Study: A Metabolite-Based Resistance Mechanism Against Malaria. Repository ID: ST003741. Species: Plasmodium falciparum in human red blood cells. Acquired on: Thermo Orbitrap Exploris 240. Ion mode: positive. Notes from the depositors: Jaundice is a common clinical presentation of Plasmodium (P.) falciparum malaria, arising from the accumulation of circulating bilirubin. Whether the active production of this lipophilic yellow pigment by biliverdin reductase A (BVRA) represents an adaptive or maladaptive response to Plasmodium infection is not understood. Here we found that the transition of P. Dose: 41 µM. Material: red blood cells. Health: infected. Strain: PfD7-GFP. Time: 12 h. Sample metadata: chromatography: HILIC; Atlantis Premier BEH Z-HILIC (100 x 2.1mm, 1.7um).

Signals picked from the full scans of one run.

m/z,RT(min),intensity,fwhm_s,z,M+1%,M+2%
357.2605,11.86,1.6e5,12,-,-,-
428.2860,11.86,1.5e5,11,1,28,-
890.9999,11.86,1.1e5,11,-,-,-
890.4693,11.86,9.1e4,6,-,-,-
619.6868,11.87,9.2e4,39,-,-,-
137.0455,11.89,4.6e5,18,1,6,5
697.1002,11.89,2.5e5,12,1,22,-
482.0912,11.89,1.9e5,8,1,17,-
138.0580,11.89,1.2e5,8,-,-,-
719.0823,11.89,1.1e5,12,-,-,-
432.0560,11.89,8.4e4,6,-,-,-
350.0509,11.89,7.9e4,13,-,-,-
232.9614,11.89,7.0e4,9,-,-,-
205.0816,11.92,9.3e4,7,-,-,-
273.9879,11.92,7.1e4,10,-,-,-
336.1397,11.95,2.1e5,7,1,15,-
249.1078,11.98,2.2e5,6,1,10,-
841.0551,12.03,9.9e4,10,-,-,-
74.0972,12.04,3.3e5,4,-,-,-
156.0719,12.06,7.1e4,6,-,-,-
175.1438,12.07,3.9e5,6,-,-,-
504.1231,12.07,1.3e5,9,1,19,-
259.9970,12.07,7.4e4,11,-,-,-
178.0584,12.09,3.0e5,7,-,-,-
619.0182,12.09,1.5e5,41,-,-,-
110.0711,12.11,3.8e5,9,1,9,-
115.0878,12.11,2.6e5,7,-,-,-
254.9933,12.11,2.3e5,10,-,-,-
258.0015,12.11,2.0e5,11,-,-,-
157.0735,12.11,1.3e5,7,-,-,-
161.0932,12.11,1.2e5,7,-,-,-
797.3170,12.11,1.2e5,6,-,-,-
274.1030,12.11,1.0e5,6,-,-,-
200.0403,12.12,8.1e4,10,-,-,-
184.0785,12.12,7.5e4,7,-,-,-
490.2500,12.14,1.7e5,7,1,21,-
111.0551,12.15,1.2e5,13,-,-,-
893.2903,12.17,7.0e4,7,-,-,-
757.4016,12.18,1.1e5,13,-,-,-
73.7905,12.18,1.0e5,18,-,-,-
189.1638,12.20,1.8e5,9,-,-,-
103.1228,12.21,7.5e4,79,-,-,-
797.2640,12.23,2.1e5,9,-,-,-
759.4022,12.23,8.2e4,13,-,-,-
73.7910,12.24,4.5e5,3,-,-,-
194.1172,12.24,3.3e5,10,-,-,-
130.0860,12.24,2.3e5,11,-,-,-
891.1183,12.24,1.3e5,5,-,-,-
840.9438,12.24,7.6e4,12,-,-,-
757.4508,12.24,6.7e4,7,-,-,-
574.0937,12.26,1.7e5,9,-,-,-
73.9022,12.26,1.4e5,7,-,-,-
841.6671,12.26,1.4e5,13,-,-,-
664.1450,12.26,1.2e5,10,-,-,-
890.4101,12.26,8.6e4,10,-,-,-
878.0058,12.26,8.2e4,8,-,-,-
797.0528,12.28,3.0e5,10,-,-,-
890.4695,12.28,1.5e5,9,-,-,-
375.1981,12.28,1.5e5,7,-,-,-
383.1490,12.28,1.4e5,7,-,-,-
757.1008,12.28,7.5e4,18,-,-,-
797.1058,12.29,3.1e5,15,-,-,-
764.0400,12.29,1.8e5,11,-,-,-
702.0717,12.29,1.5e5,11,1,29,-
757.2008,12.29,1.5e5,6,-,-,-
300.2012,12.29,1.2e5,347,-,-,-
757.3013,12.29,1.2e5,7,-,-,-
720.0353,12.29,1.1e5,11,1,36,40
287.0803,12.29,9.7e4,22,-,-,-
763.0323,12.29,9.1e4,9,-,-,-
656.8819,12.29,8.3e4,16,-,-,-
147.0762,12.29,7.6e4,8,-,-,-
332.5614,12.31,4.6e5,5,2,28,-
73.9025,12.31,3.3e5,6,-,-,-
890.9414,12.31,2.7e5,14,-,-,-
619.3528,12.31,2.4e5,6,-,-,-
292.0577,12.31,1.6e5,6,-,-,-
184.0731,12.31,1.6e5,6,-,-,-
170.1173,12.31,1.4e5,8,-,-,-
657.3723,12.31,1.4e5,13,2,82,-
690.5708,12.31,1.2e5,6,-,-,-
168.0686,12.31,7.9e4,8,-,-,-
796.5245,12.31,7.2e4,9,-,-,-
239.1057,12.32,3.3e5,6,-,-,-
335.0634,12.32,2.5e5,8,-,-,-
890.5875,12.32,2.1e5,12,1,16,-
683.0887,12.32,1.4e5,7,2,54,-
188.1279,12.32,1.2e5,7,-,-,-
797.4222,12.32,1.1e5,10,-,-,-
843.6653,12.32,1.0e5,10,-,-,-
840.3885,12.32,7.4e4,6,-,-,-
306.1292,12.34,3.0e5,6,-,-,-
841.1109,12.34,2.3e5,10,2,81,-
586.8383,12.34,2.2e5,13,2,39,-
247.0935,12.34,1.2e5,6,-,-,-
425.1960,12.34,8.8e4,8,-,-,-
878.1721,12.34,8.2e4,4,-,-,-
893.3525,12.34,7.9e4,11,-,-,-
765.0421,12.34,7.0e4,9,-,-,-
841.3893,12.35,4.2e5,9,-,-,-
